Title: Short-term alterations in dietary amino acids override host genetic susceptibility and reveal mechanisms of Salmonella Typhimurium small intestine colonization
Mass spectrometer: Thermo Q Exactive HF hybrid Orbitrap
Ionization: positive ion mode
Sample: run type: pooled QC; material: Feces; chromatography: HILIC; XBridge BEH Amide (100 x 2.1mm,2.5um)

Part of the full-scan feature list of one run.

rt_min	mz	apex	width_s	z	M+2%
2.55	139.050	8.0e5	3	-	-
2.56	116.107	4.2e5	4	-	-
2.57	74.096	3.2e6	6	-	-
2.58	546.320	4.1e5	7	1	-
2.61	925.520	5.9e5	7	1	17
2.61	566.336	5.6e5	17	-	-
2.61	486.288	5.0e5	20	-	-
2.61	761.303	6.1e5	13	-	-
2.61	176.128	4.7e5	8	-	-
2.62	176.074	3.5e6	5	-	-
2.63	100.112	4.7e5	10	-	-
2.63	124.039	6.5e5	2	1	-
2.63	374.254	4.7e5	10	-	-
2.68	559.341	6.7e5	20	-	-
2.68	346.222	5.7e5	9	1	-
2.68	555.310	4.7e5	11	-	-
2.70	245.095	1.1e6	8	-	-
2.71	261.145	1.2e6	5	1	-
2.71	116.071	5.5e5	6	-	-
2.71	466.316	1.5e6	8	-	-
2.71	378.239	5.5e5	11	-	-
2.72	483.343	8.7e5	7	1	5
2.72	296.160	5.1e5	6	-	-
2.73	536.265	8.2e5	11	1	-
2.74	246.170	1.7e6	10	1	-
2.74	487.237	3.3e6	10	-	-
2.74	467.320	4.3e5	8	-	-
2.75	180.102	7.7e5	6	-	-
2.75	488.239	5.6e5	10	-	-
2.76	786.600	5.2e5	26	-	-
2.77	102.128	5.0e5	7	-	-
2.77	212.103	5.4e5	8	-	-
2.78	301.118	4.3e5	8	-	-
2.78	180.102	6.3e5	3	-	-
2.79	443.323	4.5e5	17	-	-
2.79	128.082	4.4e5	9	-	-
2.80	553.294	8.6e5	10	-	-
2.80	630.421	4.3e5	11	-	-
2.80	344.207	9.2e5	8	-	-
2.80	92.037	7.9e5	18	-	-
2.81	97.076	8.5e5	6	-	-
2.82	253.107	7.1e5	9	1	-
2.83	253.112	3.8e6	10	-	-
2.83	116.070	5.2e5	10	-	-
2.84	406.207	6.6e5	9	-	-
2.86	97.076	7.5e5	3	1	-
2.87	102.128	5.4e5	9	-	-
2.88	429.234	5.6e5	7	-	-
2.89	92.037	8.4e5	4	-	-
2.89	263.102	8.2e5	6	1	-
2.89	468.249	6.9e5	17	-	-
2.89	134.117	4.1e5	7	-	-
2.89	528.375	1.1e6	10	-	-
2.89	582.328	8.5e5	9	-	-
2.91	74.096	2.6e6	4	-	-
2.92	344.254	2.1e6	18	1	-
2.92	302.196	1.1e6	8	1	-
2.94	126.022	1.0e6	5	-	-
2.94	533.294	6.6e5	4	1	-
2.95	534.352	4.6e5	6	-	-
2.96	533.356	9.0e5	20	1	-
2.97	433.134	4.5e5	6	1	-
2.98	441.307	5.2e5	12	-	-
2.99	74.096	1.6e6	2	-	-
2.99	151.061	4.7e5	9	-	-
2.99	533.349	1.9e6	8	1	-
3.00	533.345	1.3e6	4	1	-
3.00	83.061	6.3e5	8	-	-
3.01	560.335	5.3e5	17	-	-
3.02	417.234	4.7e5	6	-	-
3.03	291.097	4.1e5	5	-	-
3.03	436.160	1.5e6	11	-	-
3.04	126.022	1.6e6	10	-	-
3.04	133.331	1.2e6	20	-	-
3.04	92.037	7.6e5	17	-	-
3.04	516.279	6.4e5	11	-	-
3.04	533.370	5.1e5	3	-	-
3.04	429.307	4.3e5	24	-	-
3.05	533.349	2.2e6	3	1	-
3.05	533.294	9.0e5	10	-	-
3.05	533.274	4.5e5	3	-	-
3.05	137.046	1.2e6	1	-	-
3.07	105.070	5.0e5	18	-	-
3.07	498.306	4.5e5	17	-	-
3.07	533.378	4.4e5	6	-	-
3.08	1040.103	1.2e6	14	-	-
3.08	774.446	7.2e5	9	-	-
3.08	283.108	4.2e5	9	-	-
3.09	74.096	1.4e6	2	-	-
3.09	516.317	6.9e5	20	-	-
3.10	782.457	1.7e6	9	1	-
3.10	790.970	4.3e5	6	2	-
3.10	438.239	3.1e6	22	1	-
3.10	133.329	2.1e6	20	-	-
3.10	500.284	1.8e6	19	-	-
3.10	129.072	4.2e5	23	-	-
3.10	318.181	1.5e6	9	1	-
3.10	1040.604	1.4e6	14	-	-
3.10	497.304	1.4e6	18	-	-
3.11	358.143	2.2e6	13	1	-
3.11	536.334	2.0e6	19	-	-
3.11	530.219	8.2e5	20	-	-
3.11	536.459	7.8e5	20	-	-
3.11	159.117	6.0e5	17	-	-
3.12	463.270	1.5e6	21	-	-
3.12	74.096	1.4e6	2	-	-
3.12	1033.092	4.7e5	9	-	-
3.12	337.252	4.6e5	11	-	-
3.13	232.154	1.8e6	2	-	-
3.13	1041.606	6.6e5	10	-	-
3.13	114.619	1.1e6	18	-	-
3.13	519.298	9.1e5	19	-	-
3.13	773.944	8.6e5	9	1	-
3.13	516.281	7.9e5	8	-	-
3.13	133.580	6.1e5	20	-	-
3.13	114.730	5.9e5	18	-	-
3.14	782.959	1.2e6	10	-	-
3.14	423.198	7.1e5	7	1	-
3.14	1049.620	2.3e6	16	-	-
3.14	744.410	4.2e5	5	-	-
3.14	158.154	4.1e5	9	-	-
3.15	229.118	1.5e6	6	1	-
3.15	652.337	9.2e5	8	-	-
3.15	1029.574	2.5e6	17	-	-
3.15	482.273	2.3e6	35	-	-
3.16	482.284	2.3e6	34	-	-
3.16	1041.105	1.0e6	14	-	-
3.16	91.055	6.7e5	13	-	-
3.16	501.287	5.3e5	16	-	-
3.16	1046.602	4.4e5	12	1	-
3.16	1032.091	1.0e6	11	-	-
3.16	270.155	4.1e5	6	-	-
3.17	559.341	8.0e5	19	-	-
3.17	483.277	7.4e5	24	1	-
3.17	1030.578	1.7e6	16	-	-
3.17	154.097	1.0e6	6	-	-
3.17	253.128	5.0e5	4	-	-
3.17	232.154	2.6e6	7	-	-
3.17	496.272	9.4e5	20	-	-
3.17	533.294	9.0e5	5	-	-
3.20	1027.559	4.3e5	10	-	-
3.21	530.315	6.4e5	15	-	-
3.21	515.287	2.0e6	19	-	-
3.21	118.123	4.8e5	10	-	-
3.22	760.477	8.0e5	10	-	-
3.22	114.066	1.9e6	1	-	-
3.22	561.357	5.1e5	27	-	-
3.23	407.239	4.8e5	8	-	-
3.24	547.341	2.0e6	16	-	-
3.24	362.211	4.5e5	10	-	-
3.24	435.260	4.4e5	8	1	-
3.24	434.137	1.1e6	6	-	-
3.24	139.050	1.0e6	6	1	-
3.25	300.155	6.5e5	8	-	-
3.26	313.154	5.6e5	7	1	-
3.27	209.102	6.4e5	5	1	-
3.27	321.111	2.1e6	5	1	-
3.28	458.202	1.2e6	8	1	-
3.28	548.344	6.9e5	12	-	-
3.28	74.096	2.4e6	2	-	-
3.29	378.239	8.9e5	12	-	-
3.29	115.063	2.2e6	2	-	-
3.29	203.103	4.1e5	4	-	-
3.30	74.096	3.1e6	4	-	-
3.30	268.104	2.4e6	9	-	-
3.30	546.193	6.0e5	6	1	-
3.30	297.123	5.5e5	4	-	-
3.31	434.170	6.8e5	4	-	-
3.32	102.128	5.1e5	14	-	-
3.33	94.065	7.9e5	2	-	-
3.33	358.245	7.9e5	7	1	-
3.34	540.326	6.1e5	13	-	-
3.34	471.202	5.6e5	8	1	-
3.34	113.758	8.5e5	8	-	-
3.35	114.375	8.1e5	8	-	-
3.36	228.122	7.3e5	5	-	-
3.36	539.323	2.0e6	13	-	-
3.36	512.268	1.7e6	14	-	-
3.36	94.065	1.2e6	6	1	-
3.36	767.457	4.1e5	7	-	-
3.37	530.298	2.1e6	13	-	-
3.37	742.416	1.5e6	8	1	-
3.37	462.233	6.4e5	9	1	-
3.38	513.271	5.3e5	13	-	-
3.39	114.089	4.6e5	4	-	-
3.40	366.152	2.1e6	5	-	-
3.40	342.239	9.4e5	19	-	-
3.41	449.276	4.8e5	8	1	-
3.41	630.361	2.1e6	10	-	-
3.41	265.155	4.5e5	8	-	-
3.42	445.113	1.2e6	10	-	-
3.42	466.134	7.3e5	8	-	-
3.43	166.072	7.1e5	7	-	-
3.44	174.149	9.0e5	8	-	-
3.44	415.291	4.1e5	9	-	-
3.45	447.092	2.4e6	8	1	-
3.45	769.365	1.2e6	9	1	-
3.46	330.239	1.7e6	6	-	-
3.46	771.381	1.0e6	9	1	-
3.46	261.090	1.0e6	5	-	-
3.46	516.318	4.6e5	2	-	-
3.46	534.348	4.4e5	4	-	-
3.47	227.143	5.7e5	3	-	-
3.47	74.096	9.7e5	4	-	-
3.48	159.117	4.5e5	3	-	-
3.48	119.085	4.6e5	4	-	-
3.49	560.336	4.9e5	13	-	-
3.50	533.383	5.2e5	2	1	-
3.52	534.298	5.6e5	7	-	-
3.52	533.347	3.5e6	15	1	-
3.52	516.281	5.1e5	2	-	-
3.54	465.266	4.2e5	1	-	-
3.55	533.397	5.6e5	6	-	-
3.57	537.337	5.2e5	3	-	-
3.57	197.133	4.3e5	18	-	-
3.57	533.370	1.1e6	10	1	-
3.57	213.164	5.6e5	17	-	-
3.58	157.101	1.2e6	8	-	-
3.58	533.281	1.0e6	10	-	-
3.58	279.170	8.0e5	13	1	-
3.58	179.086	5.1e5	18	-	-
3.59	533.377	9.7e5	6	-	-
3.59	174.124	6.8e5	6	-	-
3.59	533.261	4.9e5	2	-	-
3.59	145.101	8.0e5	19	-	-
3.59	1040.104	3.3e6	17	-	-
3.59	559.341	1.2e6	16	-	-
3.59	530.206	7.8e5	21	-	-
3.59	185.133	7.4e5	17	-	-
3.59	114.620	7.0e5	13	-	-
3.60	501.288	8.9e5	14	-	-
3.60	533.269	5.9e5	6	-	-
3.60	533.384	4.9e5	2	-	-
3.60	515.316	9.8e5	19	-	-
3.60	533.246	5.5e5	4	-	-
3.62	533.101	5.2e5	16	-	-
3.63	534.352	1.6e6	7	-	-
3.63	141.070	7.3e5	14	-	-
3.63	533.363	1.5e6	5	1	-
3.63	156.093	4.1e5	4	-	-
3.63	1049.118	2.2e6	17	-	-
3.63	533.390	4.6e5	3	-	-
3.63	181.101	4.1e5	16	-	-
3.64	533.295	2.2e6	21	1	-
3.64	169.101	8.1e5	15	-	-
3.64	533.413	6.8e5	2	-	-
3.64	1035.594	1.2e6	18	1	-
3.64	183.117	1.2e6	18	-	-
3.65	209.133	2.7e6	19	-	-
3.65	1033.092	9.4e5	10	-	-
3.65	119.085	7.3e5	17	-	-
3.65	129.070	6.6e5	17	-	-
3.65	129.074	4.1e5	22	-	-
3.65	516.317	7.0e5	9	-	-
3.66	533.550	5.0e5	18	-	-
3.67	1041.106	3.5e6	16	-	-
3.67	143.086	8.7e5	17	-	-
3.67	115.054	5.6e5	18	-	-
3.67	500.295	2.5e6	20	-	-
3.67	130.098	1.9e6	3	-	-
3.67	131.086	7.5e5	14	-	-
3.67	227.179	4.1e5	5	-	-
3.68	199.148	1.1e6	16	1	-
3.68	159.117	8.9e5	17	-	-
3.68	133.101	4.6e5	5	-	-
3.68	133.331	3.3e6	9	-	-
3.68	530.219	2.0e6	21	-	-
3.68	536.459	1.9e6	21	-	-
3.68	519.298	1.4e6	23	-	-
3.68	319.242	8.2e5	10	1	-
3.68	536.473	7.1e5	20	-	-
3.68	531.214	5.9e5	21	-	-
3.69	133.582	8.9e5	19	-	-
3.69	537.471	6.1e5	20	-	-
3.69	126.022	1.6e6	21	-	-
3.69	337.252	1.5e6	20	-	-
3.69	263.142	6.2e5	11	-	-
3.69	465.266	4.4e5	8	-	-
3.69	225.164	4.4e5	6	-	-
3.70	104.107	1.1e6	1	-	-
3.71	464.263	8.8e5	17	-	-
3.71	118.065	4.7e5	3	-	-
3.71	157.101	1.4e6	12	-	-
3.71	516.291	1.2e6	2	-	-
3.71	91.055	1.0e6	17	-	-
3.71	105.070	8.7e5	16	-	-
3.71	208.064	8.3e5	18	-	-
3.72	155.086	8.1e5	15	-	-
3.72	533.280	8.0e5	7	-	-
3.72	534.359	6.5e5	2	-	-
3.72	129.073	6.5e5	27	-	-
3.72	516.280	6.3e5	3	-	-
3.72	533.556	5.5e5	19	-	-
3.72	537.337	4.8e5	7	-	-
3.72	114.619	2.0e6	19	-	-
3.72	1032.092	1.9e6	14	-	-
3.72	133.580	1.5e6	21	-	-
3.72	227.143	1.3e6	15	1	-
3.72	114.730	1.1e6	19	-	-
3.72	142.078	9.0e5	18	-	-
3.72	128.062	8.6e5	17	-	-
3.72	116.511	6.5e5	19	-	-
3.72	211.148	6.2e5	11	-	-
3.72	210.136	5.9e5	7	-	-
3.72	533.094	5.6e5	20	-	-
3.72	223.148	4.5e5	4	-	-
3.73	534.305	1.7e6	21	-	-
3.73	1042.106	8.8e5	13	-	-
3.73	516.276	7.3e5	8	-	-
3.74	171.117	8.1e5	18	-	-
3.76	533.268	9.3e5	2	1	-
3.76	533.377	9.0e5	2	-	-
3.77	533.274	8.5e5	3	1	-
3.77	534.353	1.4e6	2	-	-
3.77	516.322	5.3e5	4	-	-
3.80	227.143	8.2e5	3	-	-
3.80	103.838	7.9e5	2	-	-
3.81	533.281	5.0e5	4	-	-
3.82	427.292	8.2e5	9	-	-
3.82	533.363	6.2e5	2	-	-
3.82	533.273	4.1e5	2	-	-
3.83	516.276	5.1e5	11	-	-
3.83	531.310	3.6e6	12	1	-
3.83	538.280	1.2e6	29	-	-
3.84	512.345	7.0e5	7	-	-
3.84	114.066	4.8e5	7	-	-
3.86	316.223	1.5e6	9	-	-
3.86	364.223	5.3e5	7	-	-
3.86	103.838	1.7e6	8	-	-
3.86	166.072	4.7e5	6	-	-
3.87	336.137	9.8e5	6	-	-
3.87	103.837	7.1e5	7	-	-
3.87	104.378	5.7e5	8	-	-
3.87	104.377	1.6e6	8	-	-
3.87	265.155	1.2e6	6	1	-
3.87	516.291	8.2e5	4	-	-
3.87	207.207	5.9e5	4	-	-
3.88	74.096	1.7e6	6	-	-
3.89	218.139	6.1e5	7	-	-
3.90	298.114	1.0e6	6	1	-
3.90	782.458	6.9e5	2	-	-
3.90	160.133	5.0e5	1	-	-
3.90	74.096	1.8e6	2	-	-
3.90	533.349	1.3e6	3	-	-
3.91	514.283	5.9e5	7	1	-
3.91	126.066	5.6e5	7	-	-
3.91	516.317	5.8e5	4	-	-
3.92	556.297	2.3e6	6	-	-
3.92	502.323	7.4e5	4	-	-
3.92	129.073	4.3e5	8	-	-
3.93	557.301	6.2e5	5	-	-
3.93	782.959	5.2e5	8	2	-
3.93	497.304	5.0e5	12	-	-
3.94	74.096	1.9e6	2	-	-
3.94	746.462	5.6e5	6	1	-
3.95	516.321	4.4e5	7	-	-
3.95	619.410	5.2e5	3	1	-
3.96	74.096	1.9e6	4	-	-
3.96	614.351	1.6e6	10	1	6
3.96	561.357	1.3e6	8	1	7
3.96	92.037	8.2e5	6	-	-
3.96	160.133	2.3e6	6	1	-
3.96	374.276	4.5e5	8	-	-
4.01	92.037	8.4e5	13	1	-
4.01	289.223	5.2e5	13	-	-
4.03	293.113	5.9e5	6	-	-
4.03	134.129	5.9e5	6	1	-
4.05	721.507	4.1e5	14	1	-
4.05	797.468	9.9e5	10	1	15
4.08	496.273	8.9e5	17	-	-
4.08	520.314	5.0e5	13	-	-
4.08	513.300	6.8e5	12	-	-
4.10	519.310	1.8e6	14	-	-
4.10	360.260	1.0e6	6	-	-
4.11	74.096	2.7e6	1	-	-
4.11	140.071	1.5e6	2	-	-
4.11	565.155	8.2e5	9	-	-
4.12	302.208	1.3e6	9	1	-
4.12	286.140	5.5e5	12	-	-
4.13	74.096	3.0e6	1	-	-
4.13	478.262	5.8e5	15	1	-
4.14	140.071	2.8e6	2	-	-
4.16	140.071	3.6e6	1	-	-
4.16	286.151	9.8e5	6	1	-
4.16	304.176	2.4e6	6	1	-
4.17	148.043	6.9e5	3	-	-
4.18	228.098	3.3e6	2	-	-
4.18	467.250	5.6e5	6	-	-
4.19	434.327	2.3e6	11	1	-
4.19	514.284	6.8e5	12	-	-
4.19	74.096	3.4e6	7	1	-
4.19	270.192	8.3e5	9	-	-
4.19	263.142	8.8e5	7	1	5
4.19	114.066	6.7e5	13	-	-
4.19	339.141	5.6e5	6	-	-
4.21	549.321	1.4e6	12	-	-
4.21	413.276	9.0e5	8	1	-
4.22	250.080	1.2e6	8	1	-
4.23	316.223	1.1e6	8	1	-
4.23	359.135	4.2e5	8	1	-
